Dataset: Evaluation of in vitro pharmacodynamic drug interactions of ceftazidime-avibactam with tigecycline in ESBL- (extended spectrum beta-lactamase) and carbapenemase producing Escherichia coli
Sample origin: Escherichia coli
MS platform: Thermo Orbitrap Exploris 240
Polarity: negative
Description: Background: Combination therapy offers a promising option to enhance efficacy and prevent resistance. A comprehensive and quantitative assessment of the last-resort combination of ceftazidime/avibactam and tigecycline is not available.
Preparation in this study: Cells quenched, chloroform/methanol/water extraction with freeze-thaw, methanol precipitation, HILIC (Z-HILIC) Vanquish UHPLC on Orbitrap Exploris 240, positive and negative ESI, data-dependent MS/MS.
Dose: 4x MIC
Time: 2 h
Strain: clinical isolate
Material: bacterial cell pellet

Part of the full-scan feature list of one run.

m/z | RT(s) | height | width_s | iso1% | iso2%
167.837 | 198 | 1.4e6 | 6 | - | -
65.015 | 198 | 6.1e5 | 7 | - | -
107.045 | 198 | 1.7e5 | 3 | - | -
145.052 | 198 | 1.5e5 | 3 | - | -
132.057 | 198 | 1.5e5 | 3 | - | -
247.843 | 198 | 1.2e5 | 44 | - | -
133.052 | 198 | 1.1e5 | 4 | - | -
65.999 | 198 | 9.3e4 | 8 | - | -
163.063 | 198 | 8.7e4 | 4 | - | -
83.025 | 199 | 8.1e5 | 28 | - | -
107.036 | 199 | 1.8e5 | 4 | - | -
171.068 | 199 | 1.5e5 | 3 | - | -
275.011 | 199 | 1.4e5 | 3 | - | -
159.068 | 199 | 1.1e5 | 3 | - | -
61.018 | 199 | 2.0e6 | 3 | - | -
169.834 | 200 | 1.8e6 | 23 | - | -
171.832 | 200 | 7.4e5 | 23 | - | -
116.929 | 200 | 3.0e5 | 11 | - | -
149.028 | 200 | 1.5e5 | 24 | 13 | -
136.863 | 201 | 4.7e5 | 4 | - | -
173.829 | 201 | 2.2e5 | 24 | - | -
106.041 | 201 | 1.0e6 | 4 | - | -
99.009 | 201 | 5.4e5 | 12 | 6 | -
65.015 | 201 | 3.8e5 | 3 | - | -
131.035 | 201 | 2.5e5 | 12 | - | -
117.056 | 202 | 8.8e4 | 34 | - | -
180.924 | 204 | 5.1e5 | 21 | - | -
61.018 | 204 | 2.0e6 | 3 | - | -
174.829 | 204 | 9.7e4 | 26 | - | -
194.974 | 205 | 2.1e5 | 3 | - | -
196.995 | 205 | 8.8e4 | 31 | - | -
73.030 | 206 | 9.9e5 | 3 | - | -
109.041 | 206 | 3.9e5 | 3 | - | -
145.052 | 206 | 2.3e5 | 4 | - | -
132.057 | 206 | 2.0e5 | 3 | - | -
130.041 | 206 | 1.5e5 | 3 | - | -
157.052 | 206 | 1.5e5 | 3 | - | -
120.057 | 206 | 1.3e5 | 3 | - | -
133.052 | 206 | 1.2e5 | 3 | - | -
159.068 | 206 | 1.1e5 | 2 | - | -
131.037 | 206 | 1.1e5 | 3 | - | -
105.046 | 206 | 9.2e4 | 3 | - | -
275.104 | 206 | 1.1e5 | 9 | - | -
182.922 | 207 | 2.2e5 | 45 | - | -
179.038 | 207 | 1.4e5 | 19 | - | -
61.018 | 207 | 2.1e6 | 4 | - | -
167.837 | 208 | 1.5e6 | 12 | - | -
132.868 | 209 | 1.9e6 | 8 | - | -
155.002 | 211 | 4.1e5 | 4 | - | -
116.929 | 211 | 3.0e5 | 12 | - | -
180.957 | 211 | 1.2e5 | 108 | - | -
180.924 | 211 | 5.0e5 | 13 | 5 | -
170.833 | 211 | 4.8e5 | 26 | - | -
168.836 | 211 | 3.0e5 | 26 | - | -
172.958 | 211 | 1.7e5 | 28 | - | -
208.935 | 211 | 1.0e5 | 24 | - | -
232.925 | 213 | 1.2e5 | 27 | - | -
132.868 | 213 | 1.9e6 | 4 | - | -
131.037 | 214 | 1.1e5 | 6 | - | -
61.018 | 214 | 2.0e6 | 3 | - | -
73.030 | 214 | 1.0e6 | 9 | - | -
145.052 | 214 | 2.4e5 | 4 | - | -
151.026 | 215 | 6.7e5 | 3 | - | -
203.940 | 215 | 3.4e5 | 7 | 4 | 42
171.068 | 215 | 1.8e5 | 4 | - | -
157.052 | 215 | 1.7e5 | 3 | - | -
159.068 | 215 | 1.4e5 | 3 | - | -
163.063 | 215 | 1.4e5 | 3 | - | -
186.079 | 215 | 1.3e5 | 3 | - | -
196.972 | 215 | 1.1e5 | 4 | - | -
227.984 | 215 | 9.3e4 | 5 | - | -
198.079 | 215 | 8.9e4 | 3 | - | -
172.063 | 215 | 8.7e4 | 3 | - | -
194.974 | 216 | 3.1e5 | 3 | - | -
275.011 | 216 | 1.3e5 | 3 | - | -
204.935 | 216 | 8.9e4 | 3 | - | -
61.018 | 216 | 1.9e6 | 3 | - | -
106.041 | 217 | 1.2e6 | 3 | - | -
167.837 | 217 | 9.1e5 | 4 | - | -
136.863 | 217 | 4.1e5 | 4 | - | -
155.002 | 219 | 5.2e5 | 34 | 4 | -
65.015 | 222 | 1.0e6 | 5 | 3 | -
109.041 | 222 | 5.8e5 | 3 | - | -
91.030 | 222 | 4.5e5 | 3 | - | -
145.052 | 222 | 4.1e5 | 2 | - | -
132.057 | 222 | 3.2e5 | 2 | - | -
130.041 | 222 | 2.2e5 | 2 | - | -
120.057 | 222 | 2.2e5 | 3 | - | -
133.052 | 222 | 2.0e5 | 2 | - | -
131.036 | 222 | 1.9e5 | 3 | - | -
82.030 | 222 | 1.5e5 | 3 | - | -
123.057 | 222 | 1.5e5 | 3 | - | -
105.046 | 222 | 1.3e5 | 2 | - | -
147.068 | 222 | 1.1e5 | 3 | - | -
136.052 | 222 | 1.1e5 | 5 | - | -
144.057 | 222 | 1.0e5 | 3 | - | -
134.036 | 222 | 9.6e4 | 3 | - | -
107.025 | 222 | 9.4e4 | 2 | - | -
122.036 | 222 | 9.1e4 | 4 | - | -
95.025 | 222 | 9.0e4 | 3 | - | -
